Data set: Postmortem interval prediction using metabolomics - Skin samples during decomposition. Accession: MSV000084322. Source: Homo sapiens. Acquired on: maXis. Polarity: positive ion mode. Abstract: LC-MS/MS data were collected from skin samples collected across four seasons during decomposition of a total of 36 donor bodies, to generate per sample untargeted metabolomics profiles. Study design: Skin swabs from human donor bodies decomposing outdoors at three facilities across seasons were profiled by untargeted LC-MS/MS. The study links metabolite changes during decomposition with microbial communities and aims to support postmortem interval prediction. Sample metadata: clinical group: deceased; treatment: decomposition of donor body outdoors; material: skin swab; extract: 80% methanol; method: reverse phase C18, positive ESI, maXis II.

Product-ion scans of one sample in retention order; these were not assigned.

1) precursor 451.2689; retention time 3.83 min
Mz = [148.0788, 187.1180, 189.1104, 197.1059, 209.1465, 217.0417, 228.1320, 233.1152, 235.0906, 241.0688, 245.1169, 245.1386, 247.0383, 247.1204, 249.1010, 253.1343, 261.1190, 263.0453, 266.1118, 283.0897, 308.0278, 310.1783, 311.1532, 333.1618, 335.1831, 336.1910, 347.1862, 363.1190, 391.2094, 415.2162, 431.2102, 431.2455, 433.2676, 435.2358, 449.2347, 451.2681]
height = [13, 10, 15, 11, 9, 9, 17, 13, 13, 11, 14, 13, 9, 10, 9, 9, 25, 12, 10, 10, 9, 14, 11, 10, 10, 12, 15, 9, 11, 24, 26, 17, 18, 11, 96, 100]

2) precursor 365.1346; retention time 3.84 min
Mz = [99.0409, 111.0851, 113.1033, 119.0260, 153.0795, 167.0688, 171.1134, 176.0684, 189.0903, 195.0582, 195.1038, 207.1343, 214.1290, 221.0830, 229.1135, 231.1534, 235.1223, 237.1168, 244.1128, 249.1587, 250.1198, 257.0565, 266.1377, 267.1229, 279.8957, 291.1651, 331.1068, 331.1966, 335.2233, 345.2063, 349.1421, 359.2470, 363.1403, 363.2159, 363.2562, 365.1351]
height = [2, 2, 2, 2, 2, 4, 1, 2, 1, 2, 5, 2, 1, 2, 2, 2, 2, 2, 2, 2, 2, 1, 2, 1, 2, 2, 2, 2, 1, 2, 3, 2, 6, 16, 2, 100]

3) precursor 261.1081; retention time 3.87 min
Mz = [95.0706, 97.0740, 101.0635, 105.0699, 151.1092, 155.9939, 161.0545, 163.1105, 165.1314, 175.0629, 185.7757, 201.0957, 203.1015, 207.1348, 217.1040, 223.1626, 225.1289, 229.0741, 243.0755, 243.1444, 246.9483, 259.0961, 261.1078]
height = [9, 3, 10, 5, 8, 6, 6, 7, 6, 7, 6, 7, 10, 5, 7, 5, 9, 8, 9, 9, 7, 5, 100]

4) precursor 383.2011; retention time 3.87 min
Mz = [99.0432, 123.0807, 151.0311, 155.1037, 161.0945, 167.0700, 177.1314, 178.1346, 183.0980, 193.1069, 195.1349, 197.0583, 209.0904, 211.0980, 213.1098, 233.0740, 234.1561, 241.1026, 243.0826, 251.1364, 281.1495, 283.1577, 284.1613, 299.9292, 301.0771, 307.1400, 322.1796, 329.2563, 332.2242, 349.1119, 355.1118, 365.2059, 381.1516, 381.1956, 381.2214, 383.2023]
height = [25, 13, 13, 16, 11, 11, 21, 13, 33, 11, 11, 11, 11, 12, 18, 12, 15, 17, 11, 14, 13, 12, 11, 11, 12, 12, 13, 13, 18, 13, 19, 17, 16, 61, 45, 100]

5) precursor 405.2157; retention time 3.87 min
Mz = [109.1046, 113.0608, 119.0804, 125.0672, 125.0955, 143.0306, 150.0650, 163.0724, 175.0796, 181.1234, 188.1006, 189.1150, 213.1019, 213.1163, 217.1028, 217.1482, 221.1208, 227.1255, 227.1722, 231.1226, 233.0724, 235.0666, 243.1239, 251.0627, 264.1619, 274.1556, 305.1126, 308.1663, 311.1784, 345.1368, 349.2458, 359.1934, 387.1261, 387.1925, 403.1694, 403.2232]
height = [16, 15, 15, 22, 22, 18, 14, 18, 15, 17, 16, 26, 23, 37, 16, 53, 20, 27, 18, 40, 18, 16, 60, 20, 17, 15, 17, 18, 17, 24, 16, 15, 24, 100, 31, 36]

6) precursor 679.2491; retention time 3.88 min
Mz = [205.0423, 243.0950, 335.1491, 335.1842, 336.1814, 337.1015, 337.1960, 338.1048, 339.1107, 363.2004, 365.1337, 365.2005, 366.1264, 367.1284, 367.2081]
height = [5, 5, 5, 15, 5, 41, 4, 7, 6, 4, 100, 5, 17, 5, 6]

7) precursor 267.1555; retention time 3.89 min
Mz = [91.0538, 101.0469, 101.0562, 109.1132, 111.0834, 127.1122, 147.0453, 149.0977, 159.1146, 168.0770, 173.0985, 175.1195, 177.1280, 181.1317, 191.1071, 195.1333, 205.1866, 209.0872, 227.1229, 233.1094, 233.1470, 238.1888, 245.1445, 249.1250, 249.2636, 251.1769, 257.0741, 265.1324, 267.1552]
height = [4, 3, 4, 2, 3, 4, 5, 3, 2, 5, 4, 5, 6, 3, 3, 3, 3, 3, 3, 1, 3, 4, 3, 5, 3, 3, 1, 5, 100]

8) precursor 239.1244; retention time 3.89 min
Mz = [95.0849, 99.0183, 105.0346, 106.0739, 115.0747, 119.0922, 123.0426, 128.9817, 137.0547, 137.0865, 139.0830, 163.0732, 169.1298, 178.1232, 179.1001, 181.1249, 220.1723, 221.1118, 221.1614, 221.1871, 223.1409, 223.1557, 237.1586, 239.1217]
height = [7, 8, 6, 7, 5, 4, 8, 7, 6, 5, 7, 19, 8, 7, 6, 6, 5, 13, 5, 7, 5, 7, 6, 100]

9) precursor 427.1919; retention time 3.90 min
Mz = [95.0533, 113.0953, 139.0692, 157.0987, 169.0840, 171.0858, 183.0967, 192.1121, 197.0908, 197.1182, 209.1520, 247.1400, 249.1067, 251.1882, 253.1053, 253.1431, 256.1703, 261.1125, 269.1356, 273.1936, 293.1374, 297.1309, 319.0528, 333.1026, 335.1155, 351.1987, 377.2397, 381.2001, 389.1428, 395.2459, 400.1729, 407.2405, 408.2561, 411.1405, 425.2151, 427.1919]
height = [9, 8, 7, 12, 10, 8, 17, 7, 9, 11, 10, 9, 8, 8, 9, 9, 7, 8, 7, 7, 7, 8, 8, 8, 8, 16, 7, 8, 13, 15, 9, 11, 12, 12, 100, 95]

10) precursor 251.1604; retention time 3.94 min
Mz = [105.0685, 107.0883, 125.0916, 150.0573, 151.0719, 157.0157, 157.0313, 191.1067, 191.1349, 191.1760, 196.1240, 206.1484, 210.1173, 211.0085, 221.0434, 221.1597, 233.1135, 233.1531, 233.1929, 234.1512, 235.0280, 246.0645, 249.1170, 251.1609]
height = [6, 6, 6, 4, 7, 1, 3, 8, 6, 8, 3, 5, 8, 8, 6, 5, 2, 20, 6, 6, 2, 6, 7, 100]

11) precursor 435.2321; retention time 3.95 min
Mz = [95.0888, 109.0702, 164.0365, 168.0992, 180.0699, 185.1275, 192.9954, 193.1281, 197.1347, 203.1431, 217.0924, 227.0465, 232.1277, 239.0906, 241.1211, 249.1543, 251.1396, 260.1635, 261.1043, 262.1046, 263.0685, 279.1573, 287.0848, 321.1582, 335.1365, 345.2049, 379.2161, 415.1990, 415.2566, 417.2045, 417.2572, 419.2347, 433.1820, 433.2263, 433.2596, 433.3101]
height = [17, 16, 21, 19, 17, 22, 17, 22, 22, 23, 16, 18, 16, 17, 19, 28, 22, 33, 56, 17, 18, 34, 22, 22, 18, 18, 23, 24, 17, 24, 34, 26, 100, 98, 77, 27]

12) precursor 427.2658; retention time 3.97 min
Mz = [95.0534, 125.0947, 167.0668, 172.1161, 173.0903, 181.0820, 185.1382, 193.0531, 204.0818, 206.1357, 231.2828, 239.1282, 252.1300, 257.1213, 277.1070, 277.9939, 291.1907, 295.7191, 311.1851, 337.1989, 355.2090, 373.2150, 379.2130, 390.2372, 393.2296, 394.0661, 407.2271, 409.2646, 410.1634, 417.1861, 424.2376, 425.1523, 425.1861, 425.2303, 425.2759, 427.2699]
height = [7, 4, 7, 4, 4, 5, 4, 4, 4, 4, 5, 5, 3, 3, 4, 3, 5, 4, 3, 4, 4, 4, 4, 5, 4, 5, 4, 6, 4, 4, 4, 5, 6, 14, 8, 100]

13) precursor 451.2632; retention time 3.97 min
Mz = [111.0808, 163.0659, 165.0874, 167.1121, 174.0779, 191.1433, 199.0667, 206.1247, 207.1396, 210.1564, 211.1148, 216.1307, 226.1185, 233.0812, 249.0970, 249.1408, 279.1648, 299.1347, 307.1522, 308.1528, 332.1421, 333.1298, 334.1641, 335.1518, 336.1862, 349.2062, 351.1777, 353.1965, 387.2141, 391.1688, 433.2511, 435.3522, 449.0821, 449.2049, 449.2497, 451.2666]
height = [6, 4, 7, 7, 5, 5, 5, 5, 4, 5, 6, 4, 4, 5, 6, 7, 6, 5, 5, 6, 5, 5, 5, 13, 10, 4, 5, 8, 4, 7, 8, 6, 5, 37, 36, 100]

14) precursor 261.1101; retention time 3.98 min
Mz = [84.9467, 101.0919, 115.0719, 125.0713, 128.0696, 135.0399, 136.9216, 149.1271, 157.1177, 172.1313, 173.1170, 195.9594, 201.0896, 217.0816, 219.0859, 243.1931, 245.1442, 253.1105, 261.1134]
height = [5, 5, 5, 4, 5, 5, 4, 4, 3, 4, 4, 4, 4, 2, 4, 3, 4, 3, 100]

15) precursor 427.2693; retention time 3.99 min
Mz = [79.0587, 97.1054, 107.0906, 137.1060, 143.1112, 149.0649, 163.0812, 168.0881, 177.1251, 183.1135, 193.0322, 205.1294, 209.1579, 211.1036, 211.1304, 212.1042, 213.1127, 225.0436, 226.0778, 235.0618, 247.1433, 251.1276, 253.1356, 259.1715, 265.1250, 269.1129, 275.1450, 295.1296, 301.1247, 310.1613, 335.2043, 393.2328, 395.2112, 395.2853, 425.2019, 425.2501]
height = [37, 41, 25, 29, 26, 26, 33, 26, 36, 57, 30, 38, 25, 47, 26, 25, 28, 37, 29, 28, 30, 26, 36, 25, 30, 27, 30, 62, 35, 28, 34, 56, 27, 44, 100, 50]

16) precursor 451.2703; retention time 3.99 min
Mz = [97.0728, 99.0477, 101.0650, 121.0961, 151.1019, 159.0593, 163.0775, 165.0779, 167.0748, 181.0927, 225.1150, 227.1317, 227.1563, 233.1186, 239.0426, 251.1374, 276.1163, 293.1867, 295.1342, 295.1637, 297.1298, 307.1463, 333.1669, 335.1800, 336.1780, 338.1681, 377.1761, 392.2127, 431.2718, 433.2384, 434.3009, 435.2354, 435.2999, 449.2422, 449.3167, 451.2666]
height = [6, 7, 5, 6, 6, 6, 8, 6, 5, 6, 8, 7, 8, 7, 6, 6, 5, 7, 8, 6, 6, 7, 13, 14, 11, 7, 8, 6, 13, 16, 6, 7, 7, 77, 6, 100]

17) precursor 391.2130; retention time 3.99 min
Mz = [119.0901, 125.0971, 139.1175, 149.0234, 149.0430, 149.0598, 152.0795, 153.0489, 171.0592, 176.0989, 179.1645, 183.1017, 192.0818, 193.0907, 209.1514, 214.0940, 227.1098, 228.0387, 237.0797, 249.1104, 257.1248, 265.1074, 267.1347, 277.1103, 290.1373, 300.0854, 304.7796, 338.1403, 357.1496, 362.2029, 373.2236, 374.2160, 375.2576, 389.1092, 389.1474, 389.1848]
height = [19, 31, 28, 21, 23, 25, 24, 27, 19, 20, 27, 24, 27, 22, 32, 19, 22, 27, 32, 22, 25, 20, 23, 24, 30, 22, 27, 29, 32, 20, 34, 29, 24, 19, 43, 100]

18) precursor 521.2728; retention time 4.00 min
Mz = [97.1040, 100.1078, 101.0617, 143.1030, 153.0824, 160.9751, 165.1312, 170.1370, 197.1153, 206.0934, 219.0766, 219.1263, 245.9392, 261.1035, 264.1151, 267.1531, 281.1725, 300.1119, 301.1057, 307.1794, 331.1381, 333.2280, 337.1064, 361.1734, 363.1988, 411.0685, 427.1604, 459.1853, 473.2216, 477.2298, 502.2552, 518.3038, 519.2122, 519.2612, 519.2853, 519.7215]
height = [31, 28, 36, 27, 29, 29, 33, 27, 31, 27, 33, 31, 32, 27, 35, 37, 30, 36, 30, 35, 36, 27, 55, 45, 29, 34, 29, 32, 32, 33, 33, 30, 99, 98, 100, 30]

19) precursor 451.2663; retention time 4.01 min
Mz = [95.0878, 99.0496, 149.0555, 151.0389, 168.1057, 184.0540, 184.1713, 203.0651, 211.1229, 227.0987, 231.1153, 233.1082, 237.1133, 248.1660, 249.1386, 261.0889, 261.1088, 261.1684, 265.1625, 293.1460, 311.1233, 335.1871, 351.2082, 352.2053, 364.0894, 377.1849, 387.2228, 393.2202, 395.1778, 417.2311, 431.2618, 432.2568, 449.1122, 449.2230, 449.2464, 451.2694]
height = [5, 10, 8, 6, 5, 5, 6, 8, 11, 6, 5, 8, 5, 6, 8, 8, 5, 5, 6, 8, 5, 41, 5, 5, 6, 6, 6, 6, 5, 6, 13, 7, 6, 39, 48, 100]

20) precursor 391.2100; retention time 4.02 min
Mz = [107.0877, 113.1322, 128.0951, 131.0538, 149.0181, 153.0641, 163.0768, 167.0697, 171.1150, 181.1197, 185.0894, 189.1307, 195.1272, 227.1441, 233.1017, 237.1337, 245.1453, 249.1262, 251.0182, 261.1154, 263.1622, 271.1037, 291.1950, 319.2074, 332.1679, 339.1684, 353.0481, 356.2640, 357.2198, 373.2215, 375.1466, 389.1900, 389.2369, 389.2812, 389.3188, 391.2050]
height = [4, 4, 4, 4, 3, 4, 4, 4, 3, 3, 3, 4, 3, 3, 5, 3, 4, 4, 3, 3, 3, 4, 4, 3, 3, 4, 5, 3, 5, 3, 4, 13, 3, 3, 3, 100]

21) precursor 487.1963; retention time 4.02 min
Mz = [125.0869, 133.0646, 177.0462, 178.0607, 179.0688, 185.0795, 193.0923, 194.0751, 227.1733, 235.0927, 247.0769, 249.1392, 251.1255, 251.1623, 261.1098, 262.1195, 271.0757, 273.1881, 325.1441, 326.1246, 326.1453, 327.1805, 485.1795, 485.2800]
height = [4, 4, 4, 14, 8, 5, 4, 4, 4, 4, 5, 10, 7, 9, 57, 9, 5, 4, 100, 12, 11, 5, 4, 6]

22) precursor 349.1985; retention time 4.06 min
Mz = [95.0868, 105.0363, 111.0796, 135.0772, 149.0371, 149.1332, 154.9359, 163.0714, 169.1029, 175.0527, 191.0602, 200.0373, 205.1234, 222.1593, 228.0415, 232.1940, 235.0961, 251.1248, 274.0766, 279.0776, 291.1538, 294.2063, 307.1458, 313.1328, 315.1535, 329.2206, 331.1348, 331.1874, 332.2439, 333.2059, 347.0786, 347.1509, 347.1817, 347.2126, 347.2652, 349.1996]
height = [1, 1, 2, 1, 1, 1, 1, 1, 1, 1, 1, 1, 2, 1, 1, 1, 2, 2, 1, 1, 2, 1, 1, 1, 1, 1, 1, 1, 1, 1, 1, 2, 3, 1, 1, 100]

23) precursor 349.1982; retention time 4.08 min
Mz = [96.0905, 129.0746, 143.0186, 147.1229, 151.0939, 189.0861, 190.0963, 191.1861, 193.0767, 195.0141, 201.0975, 207.1245, 211.1488, 215.1387, 221.1186, 229.0985, 245.0424, 249.0785, 249.1477, 251.0860, 251.1564, 255.1299, 261.0621, 271.0565, 275.1258, 297.1594, 307.1470, 314.2042, 315.1851, 323.1060, 331.1736, 332.1361, 333.1989, 347.1468, 347.1790, 349.1988]
height = [6, 3, 3, 3, 4, 3, 6, 3, 3, 3, 4, 4, 3, 5, 5, 3, 3, 3, 4, 5, 3, 3, 4, 3, 3, 3, 7, 3, 5, 3, 5, 4, 3, 11, 8, 100]

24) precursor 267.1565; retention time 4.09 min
Mz = [95.0484, 105.0341, 109.1038, 119.0856, 123.0414, 129.0319, 135.0785, 153.0541, 163.0797, 178.7894, 193.0948, 201.9654, 203.9967, 213.1191, 217.0167, 223.0387, 231.1227, 235.0042, 245.0418, 249.0701, 249.1049, 249.1363, 249.1919, 250.1242, 251.0927, 251.1240, 253.0030, 256.0583, 261.0812, 263.0591, 267.1535]
height = [7, 7, 5, 9, 6, 4, 5, 5, 4, 3, 6, 4, 3, 3, 5, 2, 3, 7, 5, 4, 3, 11, 5, 7, 5, 6, 7, 9, 4, 5, 100]

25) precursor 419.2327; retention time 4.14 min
Mz = [95.0853, 111.0797, 155.0940, 164.0761, 175.0588, 189.1127, 189.1460, 192.1421, 197.0764, 209.0771, 209.1213, 213.1165, 227.1225, 231.1271, 235.0658, 241.1430, 248.1766, 249.1349, 259.1297, 261.0327, 261.1154, 277.1230, 277.1502, 277.2172, 281.0771, 295.0927, 305.1305, 383.1909, 401.1950, 402.2195, 403.1972, 403.2355, 417.1709, 417.2163, 417.2573, 417.3112]
height = [52, 42, 70, 45, 51, 39, 40, 46, 59, 48, 39, 99, 51, 51, 50, 69, 62, 41, 82, 51, 91, 42, 48, 58, 47, 50, 56, 65, 100, 68, 49, 65, 52, 82, 48, 43]

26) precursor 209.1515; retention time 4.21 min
Mz = [85.0657, 95.0842, 99.0545, 106.0422, 111.0765, 113.0624, 119.0859, 121.1103, 123.0803, 133.1027, 135.0839, 149.0594, 151.0802, 159.1199, 161.0631, 163.1269, 173.1190, 183.0205, 189.9475, 191.1127, 191.1471, 192.1321, 193.1186, 193.1551, 209.1526]
height = [33, 13, 19, 11, 11, 11, 12, 14, 16, 18, 13, 61, 9, 13, 13, 7, 9, 10, 3, 12, 25, 9, 11, 8, 100]

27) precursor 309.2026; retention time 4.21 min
Mz = [93.0696, 107.0068, 117.0728, 123.0735, 127.0642, 135.1216, 149.0969, 169.0864, 169.1328, 191.1462, 195.1253, 217.0873, 237.0949, 248.1552, 249.1623, 257.1489, 257.1905, 265.1816, 266.1620, 266.1898, 267.0658, 273.1389, 275.2021, 279.2166, 281.1920, 289.1402, 290.1724, 291.1122, 291.1941, 292.2019, 293.1202, 293.1834, 307.1501, 307.1857, 307.2285, 309.2000]
height = [16, 12, 10, 17, 15, 11, 18, 10, 16, 9, 11, 14, 16, 11, 19, 10, 13, 21, 12, 18, 26, 17, 15, 10, 15, 15, 11, 15, 16, 10, 10, 28, 21, 23, 14, 100]

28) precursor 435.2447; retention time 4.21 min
Mz = [131.0593, 155.1007, 163.0765, 183.0636, 191.0448, 231.0524, 235.0849, 237.0910, 241.1497, 245.1869, 249.1082, 249.1497, 252.1165, 257.1565, 261.2198, 275.0869, 277.1236, 286.0912, 291.1936, 293.1202, 302.1419, 306.1201, 306.2130, 307.1599, 319.2507, 333.1894, 347.2115, 359.0294, 378.2318, 417.2276, 417.2581, 418.2712, 419.2515, 433.1595, 433.2139, 433.2372]
height = [15, 19, 17, 21, 14, 15, 18, 16, 18, 14, 15, 14, 17, 18, 14, 15, 14, 15, 29, 23, 15, 14, 15, 14, 17, 19, 18, 15, 16, 17, 51, 18, 21, 22, 81, 100]

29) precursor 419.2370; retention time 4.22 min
Mz = [95.0852, 121.0580, 133.0862, 160.0429, 162.1381, 163.0011, 163.0607, 165.1280, 167.0799, 175.0834, 177.0918, 181.1346, 198.1489, 207.1731, 210.1211, 215.0335, 222.0822, 227.1254, 231.1164, 249.1155, 251.1694, 261.1042, 261.1254, 275.1449, 277.1027, 279.1042, 295.0943, 347.2213, 358.1706, 383.2184, 397.0698, 401.1820, 415.2502, 417.1697, 417.2438, 419.2391]
height = [8, 5, 5, 6, 8, 5, 5, 5, 7, 5, 5, 5, 5, 6, 5, 6, 5, 11, 6, 6, 6, 7, 5, 5, 5, 7, 6, 5, 5, 6, 5, 6, 7, 22, 12, 100]

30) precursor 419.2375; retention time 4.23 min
Mz = [91.0183, 121.0956, 181.0467, 183.0987, 195.0996, 213.1137, 215.1126, 217.1476, 227.1587, 230.1162, 232.2152, 234.1117, 245.1153, 249.1426, 261.1036, 265.1384, 276.0923, 277.0691, 293.1955, 299.0805, 313.0988, 317.1924, 320.1588, 321.1129, 324.2723, 361.2208, 373.1714, 379.1371, 385.1744, 386.1990, 395.0780, 401.1864, 417.1898, 417.2250, 417.2577, 417.3176]
height = [20, 20, 25, 25, 31, 21, 28, 37, 30, 23, 24, 20, 29, 28, 64, 21, 19, 21, 28, 21, 34, 19, 21, 19, 30, 31, 24, 26, 23, 33, 19, 30, 100, 54, 66, 37]

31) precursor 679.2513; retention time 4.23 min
Mz = [123.0830, 193.0831, 197.0417, 233.1312, 270.1717, 277.0932, 313.1662, 337.1021, 338.0496, 338.1076, 339.1013, 358.1670, 365.0618, 365.1296, 366.0801, 366.1407, 367.1543, 367.2064, 439.1920, 623.2493, 677.1803, 677.3538]
height = [5, 4, 5, 5, 4, 4, 4, 52, 7, 13, 7, 4, 6, 100, 7, 31, 5, 10, 4, 4, 5, 8]

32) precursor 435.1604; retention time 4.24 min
Mz = [99.0792, 133.1036, 135.0840, 137.0344, 149.1314, 163.0810, 177.0951, 187.1001, 195.0949, 201.1296, 226.0805, 227.1123, 233.1093, 235.0971, 245.1354, 261.1107, 265.1353, 291.1621, 293.1188, 319.1346, 319.1608, 335.2018, 357.1564, 359.1478, 369.1934, 377.1477, 377.1799, 377.2148, 377.2446, 414.2452, 415.2269, 417.0069, 417.1956, 433.1917, 433.2412, 435.1589]
height = [3, 2, 3, 2, 2, 2, 3, 2, 3, 3, 3, 3, 4, 3, 3, 5, 3, 4, 4, 3, 2, 3, 3, 2, 3, 4, 4, 3, 3, 3, 3, 2, 4, 9, 18, 100]

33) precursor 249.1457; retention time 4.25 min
Mz = [109.0447, 127.0592, 161.0938, 175.0957, 177.1126, 187.0219, 206.0828, 207.1747, 214.1341, 215.0247, 221.1492, 231.1012, 245.1012, 249.1427]
height = [9, 11, 11, 10, 7, 11, 8, 7, 12, 6, 6, 8, 6, 100]

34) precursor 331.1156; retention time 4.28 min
Mz = [93.0678, 95.0880, 111.0795, 123.0848, 125.1007, 141.0890, 146.1030, 149.0493, 157.0913, 163.1152, 169.0953, 184.9475, 189.1120, 191.1397, 195.1000, 206.1649, 211.0877, 215.0285, 225.0868, 232.9856, 233.1224, 249.1893, 251.0855, 252.1776, 261.1690, 275.1933, 277.2105, 293.2072, 295.1625, 312.1677, 312.2230, 313.2060, 314.1423, 315.2619, 329.1660, 329.1983]
height = [38, 40, 47, 74, 34, 40, 43, 100, 34, 37, 36, 49, 32, 39, 46, 35, 40, 37, 34, 37, 32, 70, 32, 33, 46, 69, 39, 67, 32, 46, 38, 35, 43, 34, 62, 49]

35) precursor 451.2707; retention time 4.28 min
Mz = [111.0613, 164.1118, 187.0612, 189.0867, 189.1147, 192.1074, 209.0823, 211.1017, 227.1256, 235.0965, 245.0993, 245.1419, 249.1519, 254.0602, 261.1127, 261.1433, 272.1456, 281.1374, 296.1664, 325.2319, 333.1562, 351.1791, 351.2225, 381.2075, 385.2030, 397.2336, 415.1509, 415.1831, 415.2192, 416.2247, 432.2787, 433.2472, 448.2645, 449.1450, 449.2440, 451.2642]
height = [10, 10, 10, 13, 10, 9, 11, 9, 41, 10, 11, 100, 11, 10, 12, 9, 10, 9, 11, 10, 11, 9, 14, 10, 10, 12, 17, 12, 53, 10, 17, 12, 9, 9, 87, 79]

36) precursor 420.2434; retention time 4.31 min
Mz = [93.0706, 97.0268, 111.0759, 123.0212, 123.0469, 145.0610, 149.0988, 151.0750, 167.0730, 172.1146, 173.0751, 173.0974, 191.0609, 193.1246, 195.1768, 197.1170, 207.0700, 214.1311, 223.0718, 227.1295, 261.1134, 287.0089, 289.1315, 309.1479, 319.0610, 320.1071, 333.1697, 360.1755, 369.1843, 401.2222, 402.2142, 403.1868, 413.1764, 418.1364, 418.1862, 418.2550]
height = [33, 29, 30, 43, 100, 32, 43, 55, 29, 35, 38, 50, 36, 40, 35, 34, 28, 34, 35, 28, 34, 29, 32, 29, 34, 32, 33, 29, 29, 84, 34, 41, 43, 30, 39, 50]

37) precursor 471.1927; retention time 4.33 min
Mz = [91.0594, 125.0987, 135.0997, 211.1191, 213.1080, 215.0575, 219.1457, 221.0720, 227.0661, 227.1298, 231.1278, 233.0839, 241.0455, 245.0702, 261.1091, 262.1138, 263.0388, 263.0651, 263.0785, 267.0656, 273.1069, 284.1031, 299.1307, 299.1564, 301.0926, 312.2381, 319.1030, 328.2161, 337.1941, 345.1778, 371.1651, 455.2033, 455.2302, 469.1897, 469.2381, 471.1890]
height = [10, 9, 8, 8, 19, 8, 8, 8, 15, 25, 10, 14, 8, 19, 77, 18, 8, 10, 11, 8, 9, 8, 8, 8, 15, 10, 10, 10, 8, 8, 10, 11, 15, 8, 15, 100]

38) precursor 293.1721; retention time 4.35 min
Mz = [99.0467, 99.0849, 119.0807, 123.0394, 125.0440, 151.1109, 170.0863, 177.0583, 177.0886, 177.1646, 183.0586, 183.0931, 184.0920, 184.1037, 187.0872, 189.0222, 191.1430, 197.0270, 205.0077, 215.1462, 222.0855, 235.0952, 235.1324, 235.1677, 236.1273, 237.1396, 239.1793, 259.2090, 265.0927, 269.0830, 275.1533, 275.1923, 276.1620, 277.1721, 277.2140, 291.1904]
height = [22, 11, 9, 97, 16, 12, 16, 13, 23, 16, 10, 19, 10, 14, 17, 13, 13, 17, 13, 18, 11, 10, 100, 16, 14, 17, 16, 17, 11, 10, 17, 11, 10, 18, 12, 13]

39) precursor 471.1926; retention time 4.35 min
Mz = [96.0882, 97.0955, 125.0985, 127.0782, 163.1100, 173.0751, 193.0460, 207.0827, 209.0336, 209.1234, 213.1171, 227.0610, 227.1278, 231.1234, 233.0734, 245.0657, 261.0769, 261.1074, 262.1132, 271.0731, 271.1105, 275.1519, 276.1238, 293.1996, 296.2386, 301.0860, 319.0931, 328.0461, 335.2135, 409.2162, 451.1269, 451.2337, 451.2770, 468.1218, 469.2322, 471.1870]
height = [23, 17, 23, 17, 43, 17, 22, 20, 21, 20, 23, 30, 25, 24, 64, 17, 27, 80, 22, 27, 25, 22, 17, 20, 23, 21, 39, 20, 17, 22, 18, 18, 17, 18, 64, 100]

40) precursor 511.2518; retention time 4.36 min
Mz = [133.0903, 158.9681, 167.0726, 171.0988, 179.1086, 181.0542, 189.0854, 193.1326, 205.0775, 207.1196, 208.0915, 211.0922, 223.1332, 227.1317, 233.0892, 239.0936, 245.1360, 253.0875, 261.1052, 267.1216, 267.1586, 268.1144, 269.1383, 290.1624, 293.1682, 323.1311, 331.2080, 369.1883, 377.1319, 458.1488, 473.3707, 477.2160, 495.2253, 509.2328, 509.2942, 511.2444]
height = [6, 8, 8, 8, 10, 6, 9, 7, 6, 6, 9, 6, 6, 9, 6, 8, 9, 6, 6, 11, 7, 6, 9, 6, 6, 9, 6, 6, 6, 6, 6, 10, 6, 7, 15, 100]
